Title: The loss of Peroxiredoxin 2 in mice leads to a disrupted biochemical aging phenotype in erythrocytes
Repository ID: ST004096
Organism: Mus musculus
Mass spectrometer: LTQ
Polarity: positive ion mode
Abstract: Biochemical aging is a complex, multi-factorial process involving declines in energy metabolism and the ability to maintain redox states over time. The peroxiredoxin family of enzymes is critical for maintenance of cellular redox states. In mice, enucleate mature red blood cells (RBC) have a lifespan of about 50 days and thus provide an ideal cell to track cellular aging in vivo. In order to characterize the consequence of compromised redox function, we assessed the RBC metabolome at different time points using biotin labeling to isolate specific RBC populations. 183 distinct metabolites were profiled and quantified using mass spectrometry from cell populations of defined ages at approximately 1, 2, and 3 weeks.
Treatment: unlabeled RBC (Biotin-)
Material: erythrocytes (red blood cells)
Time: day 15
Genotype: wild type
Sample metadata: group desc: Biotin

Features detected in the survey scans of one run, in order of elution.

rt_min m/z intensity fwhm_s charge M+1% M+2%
3.57 612.0 1.5e4 3 - - -
3.57 610.9 1.3e4 2 - - -
3.57 603.9 1.2e4 2 1 47 -
3.57 338.1 1.2e4 4 - - -
3.57 576.4 1.0e4 4 - - -
3.57 340.1 8.8e3 2 - - -
3.57 600.9 8.7e3 4 - - -
3.57 474.0 8.0e3 2 - - -
3.57 345.2 7.8e3 4 - - -
3.57 387.4 6.4e3 10 - - -
3.57 312.0 2.7e4 4 - - -
3.57 265.1 1.8e4 4 - - -
3.57 296.1 1.5e4 11 - - -
3.57 281.1 1.4e4 5 - - -
3.57 592.7 1.1e4 2 - - -
3.57 610.1 1.1e4 4 - - -
3.57 456.1 9.8e3 4 - - -
3.57 461.0 8.1e3 3 - - -
3.57 566.3 7.7e3 2 1 23 -
3.57 504.6 6.6e3 4 - - -
3.57 466.2 6.3e3 2 - - -
3.57 590.0 6.1e3 2 - - -
3.58 296.7 2.9e4 8 - - -
3.58 298.0 2.8e4 3 - - -
3.58 311.1 2.2e4 3 - - -
3.58 357.2 2.0e4 2 - - -
3.58 307.0 1.9e4 4 - - -
3.58 335.2 1.4e4 6 - - -
3.58 293.1 1.1e4 3 - - -
3.58 403.2 9.1e3 2 - - -
3.58 452.0 8.2e3 5 - - -
3.58 375.1 6.5e3 5 - - -
3.59 696.3 1.4e4 3 - - -
3.59 465.1 1.2e4 4 - - -
3.59 225.1 1.9e4 8 - - -
3.59 329.1 1.6e4 12 - - -
3.59 341.2 9.5e3 2 - - -
3.59 367.3 7.1e3 3 - - -
3.60 186.1 5.1e4 38 - - -
3.60 409.1 1.4e4 5 - - -
3.60 441.2 9.4e3 4 - - -
3.60 380.2 7.5e3 2 - - -
3.61 105.1 1.3e4 38 - - -
3.61 454.9 6.5e3 3 - - -
3.61 283.1 1.8e4 8 - - -
3.61 344.1 1.0e4 2 - - -
3.61 310.1 9.7e3 6 - - -
3.61 478.1 9.2e3 2 - - -
3.61 333.1 7.1e3 5 - - -
3.62 119.1 1.3e4 15 - - -
3.62 343.1 1.2e4 2 - - -
3.64 410.2 1.5e4 5 - - -
3.64 351.1 6.6e3 3 - - -
3.64 190.0 5.1e4 3 - - -
3.64 378.1 7.4e3 2 - - -
3.64 370.4 6.0e3 6 - - -
3.65 379.3 1.9e4 2 - - -
3.65 472.1 1.5e4 2 1 24 27
3.65 326.3 9.1e3 14 - - -
3.65 381.7 6.3e3 2 - - -
3.66 463.9 5.3e4 2 1 24 -
3.66 386.3 2.1e4 2 - - -
3.66 251.1 1.9e4 37 - - -
3.66 145.1 1.7e4 36 - - -
3.67 368.5 8.7e3 7 - - -
3.68 132.2 1.3e4 63 - - -
3.69 276.1 6.0e3 20 - - -
3.70 412.5 1.0e4 3 - - -
3.71 176.1 2.8e4 74 - - -
3.71 319.1 2.3e4 2 - - -
3.71 393.4 1.1e4 5 - - -
3.71 784.3 6.6e3 3 - - -
3.71 453.9 9.6e3 9 - - -
3.71 320.1 9.0e3 3 - - -
3.71 403.3 8.4e3 5 - - -
3.71 378.2 6.0e3 2 - - -
3.72 408.3 2.6e4 3 - - -
3.73 164.1 4.4e4 73 - - -
3.73 144.2 1.2e4 15 - - -
3.73 415.4 6.2e3 3 - - -
3.74 148.3 2.9e4 74 - - -
3.74 387.6 6.3e3 2 - - -
3.74 439.2 7.2e3 5 - - -
3.75 143.2 3.0e4 7 - - -
3.76 410.2 1.4e4 3 - - -
3.76 367.5 7.0e3 3 - - -
3.76 240.1 3.5e4 3 - - -
3.76 411.9 3.4e4 8 - - -
3.76 355.3 7.5e3 2 - - -
3.77 321.2 4.0e4 2 - - -
3.77 423.2 1.8e4 2 1 35 -
3.77 121.1 1.6e4 18 - - -
3.77 414.9 8.3e3 2 - - -
3.77 406.9 7.9e3 3 - - -
3.77 432.6 6.3e3 5 - - -
3.78 411.0 2.5e4 11 - - -
3.78 430.2 2.3e4 2 1 27 -
3.78 315.2 1.9e4 2 - - -
3.78 409.3 1.5e4 8 - - -
3.78 453.3 7.8e3 4 - - -
3.78 422.2 6.5e3 4 - - -
3.78 413.2 1.2e4 12 1 26 -
3.79 308.2 1.4e4 4 - - -
3.80 101.2 5.7e4 3 - - -
3.80 163.1 3.4e4 15 - - -
3.80 125.2 8.7e3 28 - - -
3.81 378.1 1.6e4 1 - - -
3.81 377.1 1.4e4 2 - - -
3.81 355.2 8.8e3 2 - - -
3.81 382.2 7.1e3 2 - - -
3.81 381.3 6.5e3 4 - - -
3.81 361.3 6.5e3 2 - - -
3.81 319.0 1.9e4 2 - - -
3.81 254.1 1.7e4 3 - - -
3.81 810.5 1.5e4 4 - - -
3.81 376.2 1.1e4 3 - - -
3.81 380.0 6.0e3 3 - - -
3.82 447.8 8.5e3 3 - - -
3.83 445.4 2.2e4 2 1 27 -
3.83 454.8 8.9e3 2 - - -
3.83 435.2 6.6e3 2 - - -
3.83 462.1 6.6e3 3 - - -
3.83 434.2 6.4e3 5 - - -
3.84 452.3 2.6e4 2 - - -
3.84 409.9 1.1e4 2 - - -
3.84 443.7 8.7e3 2 - - -
3.84 425.4 6.5e3 7 - - -
3.84 352.1 6.5e3 5 - - -
3.85 410.4 1.6e4 6 - - -
3.85 387.3 6.3e3 6 - - -
3.86 243.1 1.7e4 3 - - -
3.87 588.3 6.3e3 3 - - -
3.88 467.3 2.2e4 2 - - -
3.88 133.1 2.0e4 95 - - -
3.88 368.3 7.7e3 3 - - -
3.88 444.1 7.0e3 6 - - -
3.88 450.0 6.1e3 5 - - -
3.89 233.2 3.0e4 4 - - -
3.89 474.3 1.9e4 2 1 15 20
3.89 416.2 6.4e3 10 - - -
3.89 429.2 6.2e3 3 - - -
3.89 238.1 9.9e3 13 - - -
3.90 411.6 3.6e4 30 1 27 -
3.90 409.2 1.5e4 18 - - -
3.90 370.2 6.0e3 5 - - -
3.91 386.5 6.6e3 4 - - -
3.91 410.1 1.3e4 5 - - -
3.91 305.1 1.1e4 3 - - -
3.91 360.3 1.1e4 2 - - -
3.91 355.3 9.9e3 4 - - -
3.91 344.1 9.5e3 4 - - -
3.91 445.9 6.4e3 2 - - -
3.91 453.2 6.0e3 3 - - -
3.92 189.1 2.6e4 9 - - -
3.92 242.1 2.4e4 3 - - -
3.92 403.3 6.9e3 5 - - -
3.92 349.2 6.4e3 5 - - -
3.92 358.3 6.1e3 7 - - -
3.92 366.3 6.1e3 4 - - -
3.93 496.4 2.3e4 3 1 29 -
3.93 489.2 1.7e4 1 1 51 23
3.93 306.1 7.4e3 9 - - -
3.93 481.3 7.4e3 3 - - -
3.93 811.0 1.4e4 6 - - -
3.94 310.1 1.9e4 2 - - -
3.94 321.0 1.8e4 2 - - -
3.94 326.3 1.3e4 3 - - -
3.94 322.2 1.2e4 8 - - -
3.94 347.2 6.1e3 3 - - -
3.95 160.2 2.2e4 36 - - -
3.95 319.0 1.9e4 2 - - -
3.95 320.0 1.6e4 2 - - -
3.95 422.2 9.5e3 3 - - -
3.96 301.1 1.8e4 6 - - -
3.96 393.2 8.0e3 9 - - -
3.96 440.1 6.7e3 8 - - -
3.96 371.1 6.3e3 6 - - -
3.96 350.1 6.2e3 2 - - -
3.96 174.2 3.9e4 87 - - -
3.96 222.1 2.4e4 4 - - -
3.96 345.2 8.6e3 7 - - -
3.97 190.1 4.6e4 4 - - -
3.97 172.3 4.1e4 14 - - -
3.97 227.1 3.2e4 5 - - -
3.97 511.4 2.1e4 2 - - -
3.97 221.1 1.8e4 4 - - -
3.97 408.4 1.1e4 6 - - -
3.98 124.1 5.8e4 39 - - -
3.98 471.0 5.1e4 1 1 32 9
3.98 178.1 2.4e4 77 - - -
3.98 518.4 2.2e4 3 1 29 -
3.98 191.1 2.1e4 15 - - -
3.98 415.3 6.6e3 6 - - -
3.98 422.7 6.0e3 2 - - -
3.98 377.2 8.6e3 3 - - -
3.98 444.9 6.3e3 2 - - -
3.98 434.3 6.2e3 7 - - -
3.99 425.8 1.2e4 3 - - -
3.99 810.4 9.9e3 9 - - -
3.99 813.2 8.5e3 6 - - -
